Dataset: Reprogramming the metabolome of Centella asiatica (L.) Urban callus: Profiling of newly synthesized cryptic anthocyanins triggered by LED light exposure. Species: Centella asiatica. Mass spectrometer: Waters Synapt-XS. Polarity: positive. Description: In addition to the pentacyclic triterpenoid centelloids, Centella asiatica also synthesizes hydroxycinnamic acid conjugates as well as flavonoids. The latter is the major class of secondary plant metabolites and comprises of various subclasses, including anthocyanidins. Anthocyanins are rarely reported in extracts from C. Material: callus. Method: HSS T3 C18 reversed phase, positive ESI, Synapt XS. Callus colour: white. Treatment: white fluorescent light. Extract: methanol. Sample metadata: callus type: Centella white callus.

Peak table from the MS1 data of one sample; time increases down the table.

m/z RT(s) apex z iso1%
351.239 800 2.2e2 - -
166.114 800 2.2e2 - -
242.309 801 2.4e2 - -
297.270 801 2.3e2 - -
354.319 802 4.1e2 - -
225.155 802 1.9e2 - -
280.121 802 3.6e2 - -
158.112 802 2.0e2 - -
229.163 802 2.6e2 - -
194.135 802 2.6e2 - -
165.129 803 4.0e2 - -
187.141 803 3.2e2 - -
224.149 805 2.8e2 - -
319.251 805 2.2e2 - -
174.142 805 1.9e2 - -
242.306 806 3.1e2 - -
230.161 807 2.5e2 - -
280.123 808 2.8e2 - -
337.270 809 2.1e2 - -
306.332 809 2.0e2 - -
224.148 809 3.0e2 - -
337.264 809 2.4e2 - -
194.136 809 2.2e2 - -
281.272 809 2.1e2 - -
342.127 809 2.1e2 - -
297.270 810 2.8e2 - -
174.143 810 2.6e2 - -
359.272 810 3.8e2 - -
281.276 810 1.9e2 - -
199.197 811 2.7e2 - -
342.134 811 2.1e2 - -
335.243 811 2.2e2 - -
248.188 812 2.9e2 - -
319.261 812 2.0e2 - -
242.308 812 2.1e2 - -
224.151 813 2.9e2 - -
229.162 814 3.1e2 - -
248.192 814 2.8e2 - -
351.251 814 2.0e2 - -
194.134 814 2.4e2 - -
575.550 815 3.2e2 - -
297.267 815 2.6e2 - -
575.571 815 2.7e2 - -
224.150 815 2.6e2 - -
242.303 816 2.9e2 - -
376.293 817 5.6e2 1 34
166.113 817 3.0e2 - -
229.161 817 2.9e2 - -
398.277 817 5.6e2 1 32
301.102 817 2.1e2 - -
393.318 818 3.4e2 - -
224.147 818 2.8e2 - -
280.118 818 2.6e2 - -
242.307 818 2.4e2 - -
248.191 818 3.8e2 - -
199.199 818 1.9e2 - -
342.129 818 2.3e2 - -
199.192 818 2.1e2 - -
230.161 819 2.2e2 - -
158.169 819 1.9e2 - -
342.135 820 2.4e2 - -
359.266 820 3.8e2 - -
165.130 821 3.6e2 - -
280.123 821 2.8e2 - -
575.567 821 2.9e2 - -
365.141 822 2.4e2 - -
575.556 822 3.5e2 - -
351.245 822 2.1e2 - -
337.259 822 2.4e2 - -
225.156 823 2.0e2 - -
268.290 823 1.9e2 - -
297.270 823 2.4e2 - -
576.569 823 2.0e2 - -
371.359 824 4.3e2 - -
281.274 824 2.0e2 - -
423.238 824 4.2e2 - -
337.269 824 2.4e2 - -
194.135 824 2.0e2 - -
230.162 825 2.3e2 - -
229.165 825 2.2e2 - -
575.550 825 3.3e2 1 43
174.144 826 2.8e2 - -
354.317 826 5.3e2 - -
224.150 826 3.1e2 - -
187.144 827 3.8e2 - -
342.132 827 2.5e2 - -
199.197 828 2.7e2 - -
365.139 828 2.3e2 - -
297.269 828 2.2e2 - -
353.295 828 2.2e2 - -
337.261 828 2.0e2 - -
242.305 828 2.8e2 - -
699.419 828 2.6e2 1 52
170.113 828 2.1e2 - -
230.159 828 1.9e2 - -
194.137 829 2.3e2 - -
225.158 829 2.2e2 - -
248.189 829 3.7e2 - -
342.135 829 2.2e2 - -
337.266 829 2.0e2 - -
283.291 830 1.9e2 - -
280.126 830 2.2e2 - -
359.267 831 3.1e2 - -
335.246 831 2.6e2 - -
187.142 832 2.9e2 - -
158.112 833 2.1e2 - -
194.136 833 2.0e2 - -
230.158 833 1.9e2 - -
575.572 833 3.2e2 - -
335.242 834 1.9e2 - -
267.292 834 2.0e2 - -
280.122 834 2.6e2 - -
242.302 835 2.3e2 - -
599.549 835 2.0e2 - -
281.274 835 2.1e2 - -
283.287 836 2.2e2 - -
733.538 836 2.2e2 - -
229.162 836 3.3e2 - -
224.147 836 3.2e2 - -
359.275 837 3.7e2 1 36
229.159 837 2.4e2 - -
174.145 837 2.7e2 - -
242.308 837 2.5e2 - -
337.265 837 2.3e2 - -
297.272 837 2.3e2 - -
301.100 837 2.0e2 - -
297.268 837 2.2e2 - -
403.392 838 3.3e2 - -
335.256 838 2.0e2 - -
709.535 838 2.3e2 - -
283.289 839 2.4e2 - -
230.162 839 2.5e2 - -
280.119 839 2.2e2 - -
365.140 839 2.6e2 - -
225.154 840 2.0e2 - -
599.566 840 1.9e2 1 59
224.146 840 3.0e2 - -
365.134 840 2.3e2 - -
194.135 840 2.7e2 - -
170.112 841 2.6e2 - -
576.550 841 2.2e2 - -
281.272 841 2.1e2 - -
575.556 842 6.2e2 1 44
249.204 842 3.3e2 - -
337.267 842 2.2e2 - -
342.127 842 2.2e2 - -
227.219 842 2.9e2 - -
709.547 843 2.6e2 1 35
166.112 843 3.3e2 - -
284.356 844 2.1e2 - -
335.245 844 1.9e2 - -
199.194 844 2.5e2 - -
342.133 845 3.0e2 - -
170.111 845 2.2e2 - -
225.153 845 1.9e2 - -
359.272 845 4.8e2 - -
709.539 845 2.4e2 - -
301.094 845 2.1e2 - -
281.272 845 2.6e2 - -
280.118 846 2.4e2 - -
171.163 847 3.2e2 - -
337.269 847 2.6e2 - -
230.160 847 2.2e2 - -
612.430 847 2.0e2 - -
225.157 847 2.6e2 - -
656.475 847 1.9e2 - -
242.306 847 2.9e2 - -
229.163 848 3.2e2 - -
656.458 848 2.6e2 1 33
171.165 848 4.6e2 - -
576.564 848 2.8e2 - -
297.267 848 2.6e2 - -
342.127 848 2.4e2 - -
700.490 848 2.0e2 - -
310.260 848 2.0e2 - -
711.562 848 1.9e2 - -
700.511 849 2.4e2 - -
733.543 849 2.2e2 1 37
744.528 849 1.9e2 1 40
280.122 849 2.4e2 - -
788.575 849 2.2e2 - -
158.167 849 2.1e2 - -
283.285 849 2.1e2 - -
793.511 849 1.9e2 - -
224.152 850 2.3e2 - -
337.138 850 2.1e2 - -
319.256 850 2.0e2 - -
709.552 850 2.3e2 - -
337.262 850 2.8e2 - -
710.553 850 2.2e2 - -
332.311 851 6.3e2 - -
342.134 851 2.5e2 - -
283.290 851 2.5e2 - -
319.251 851 2.0e2 - -
493.834 851 1.9e2 - -
229.161 851 2.4e2 - -
576.570 851 2.0e2 - -
342.128 851 1.9e2 - -
281.278 852 2.4e2 - -
283.285 852 2.4e2 - -
365.139 852 3.3e2 - -
225.154 852 2.6e2 - -
599.553 853 2.5e2 - -
199.198 853 2.3e2 - -
307.214 853 2.3e2 - -
224.169 853 2.4e2 - -
166.113 853 3.3e2 - -
224.149 853 3.2e2 - -
242.304 853 2.2e2 - -
230.160 854 2.3e2 - -
301.101 854 1.9e2 - -
355.319 855 3.8e2 - -
166.111 855 2.9e2 - -
230.164 855 2.2e2 - -
354.315 855 5.2e2 - -
576.572 855 2.8e2 1 32
267.292 855 3.0e2 - -
225.159 855 2.6e2 - -
337.307 855 2.1e2 - -
358.398 856 2.8e2 - -
359.273 856 5.4e2 - -
599.560 856 3.2e2 - -
229.164 856 2.9e2 - -
217.124 856 2.2e2 - -
469.271 856 3.0e2 - -
530.412 857 4.3e2 1 33
280.124 857 2.8e2 - -
465.397 857 2.5e2 - -
194.136 857 2.1e2 - -
508.430 857 3.9e2 1 43
447.291 858 2.7e2 1 35
230.165 858 2.0e2 - -
248.192 858 5.3e2 - -
342.127 858 2.2e2 - -
283.285 858 2.0e2 - -
297.268 858 2.6e2 - -
478.333 858 1.9e2 - -
335.288 859 2.3e2 - -
229.160 860 3.5e2 - -
194.134 860 1.9e2 - -
174.145 860 2.9e2 - -
342.134 860 2.5e2 - -
206.161 861 2.0e2 - -
207.143 861 2.2e2 - -
711.564 861 2.3e2 1 51
281.269 861 2.2e2 - -
297.268 861 2.1e2 - -
166.113 861 3.7e2 - -
170.113 861 2.0e2 - -
709.539 862 3.5e2 1 40
217.125 862 2.4e2 - -
354.318 862 5.5e2 - -
242.310 863 2.5e2 - -
170.113 863 2.0e2 - -
224.172 863 2.2e2 - -
711.546 863 2.0e2 - -
354.313 864 4.0e2 - -
704.579 864 2.2e2 - -
158.111 864 2.0e2 - -
701.437 864 4.5e2 1 54
187.143 864 3.8e2 - -
267.293 864 2.8e2 - -
248.192 864 4.5e2 - -
599.554 864 3.1e2 - -
224.148 864 2.8e2 - -
342.131 864 2.4e2 - -
337.260 864 2.2e2 - -
355.322 865 1.9e2 - -
704.592 865 2.0e2 - -
241.250 865 5.3e2 - -
242.306 866 3.0e2 - -
599.562 866 2.4e2 - -
225.153 866 2.6e2 - -
576.562 866 3.2e2 - -
199.200 867 2.9e2 - -
711.553 867 2.3e2 1 56
194.131 867 2.0e2 - -
430.426 867 5.0e2 - -
733.543 867 2.4e2 - -
711.572 868 2.3e2 - -
360.272 868 2.2e2 - -
297.268 868 2.9e2 - -
478.338 868 2.5e2 - -
242.305 868 2.9e2 - -
599.564 869 3.4e2 - -
337.267 869 2.0e2 - -
576.556 869 4.0e2 - -
170.109 869 1.9e2 - -
733.556 869 1.9e2 1 59
283.287 870 2.8e2 - -
267.294 870 3.2e2 - -
230.162 870 2.4e2 - -
733.538 871 3.1e2 - -
600.556 871 2.0e2 - -
365.137 871 3.9e2 - -
297.273 871 2.8e2 - -
170.112 871 2.6e2 - -
319.253 871 2.6e2 - -
230.161 871 2.5e2 - -
199.194 871 2.0e2 - -
224.149 872 3.0e2 - -
225.157 872 2.4e2 - -
337.269 872 2.3e2 - -
297.268 872 3.0e2 - -
199.198 872 2.2e2 - -
709.534 872 4.2e2 - -
576.545 873 3.0e2 - -
281.272 874 2.4e2 - -
241.205 874 2.6e2 - -
704.592 874 2.4e2 - -
711.559 874 2.4e2 - -
354.317 874 5.8e2 - -
342.132 874 3.4e2 - -
301.102 874 2.5e2 - -
241.199 874 2.3e2 - -
224.154 875 2.4e2 - -
187.143 875 3.6e2 - -
365.143 875 3.3e2 - -
174.144 875 2.8e2 - -
283.291 875 2.1e2 - -
709.532 875 4.2e2 - -
709.564 875 2.8e2 - -
600.562 875 2.0e2 - -
207.142 875 2.1e2 - -
728.597 876 1.9e2 - -
709.542 876 4.6e2 - -
224.149 876 2.4e2 - -
337.270 877 1.9e2 - -
280.122 878 3.3e2 - -
687.561 878 2.1e2 - -
733.546 878 2.8e2 - -
259.187 878 2.0e2 - -
174.142 879 3.0e2 - -
711.544 879 2.4e2 - -
194.136 879 1.9e2 - -
267.294 879 2.8e2 - -
199.200 879 2.6e2 - -
337.262 879 2.3e2 - -
166.111 879 3.4e2 - -
342.129 879 3.8e2 - -
242.304 879 3.3e2 - -
733.537 880 3.0e2 - -
281.270 880 2.0e2 - -
327.110 880 3.7e2 - -
687.552 880 2.2e2 - -
710.538 880 2.0e2 - -
327.105 880 4.4e2 - -
365.130 880 3.1e2 - -
297.266 880 2.2e2 - -
709.552 880 4.4e2 - -
170.109 880 2.0e2 - -
368.140 880 1.9e2 - -
224.149 881 2.8e2 - -
728.584 881 1.9e2 - -
230.158 881 2.4e2 - -
709.539 882 5.0e2 1 53
158.110 882 2.0e2 - -
365.139 882 4.4e2 - -
166.111 882 3.9e2 - -
174.145 882 2.9e2 - -
280.121 882 2.8e2 - -
281.273 882 2.2e2 - -
224.147 882 3.0e2 - -
207.140 882 2.3e2 - -
705.579 882 2.0e2 - -
225.156 883 2.7e2 - -
733.546 883 3.3e2 - -
711.567 883 3.1e2 - -
297.271 883 2.1e2 - -
687.554 883 2.6e2 - -
600.564 883 2.2e2 - -
704.590 884 2.9e2 - -
297.268 885 2.4e2 - -
217.125 885 2.2e2 - -
207.145 885 2.5e2 - -
704.578 885 2.4e2 - -
283.290 885 2.2e2 - -
224.151 885 2.3e2 - -
301.096 885 2.1e2 - -
711.540 885 2.4e2 - -
733.556 886 4.1e2 - -
225.154 886 2.8e2 - -
319.254 886 3.9e2 - -
733.534 886 2.9e2 - -
206.158 886 2.1e2 - -
280.117 886 2.2e2 - -
271.252 886 2.1e2 - -
283.284 886 1.9e2 - -
365.138 887 5.7e2 - -
170.112 887 2.9e2 - -
360.276 887 2.4e2 - -
734.552 887 2.0e2 - -
704.605 888 2.1e2 - -
382.291 888 1.9e2 - -
448.370 888 1.9e2 - -
426.321 888 4.0e2 1 25
687.564 888 2.0e2 - -
470.353 888 3.6e2 - -
217.122 888 2.4e2 - -
492.399 888 2.1e2 - -
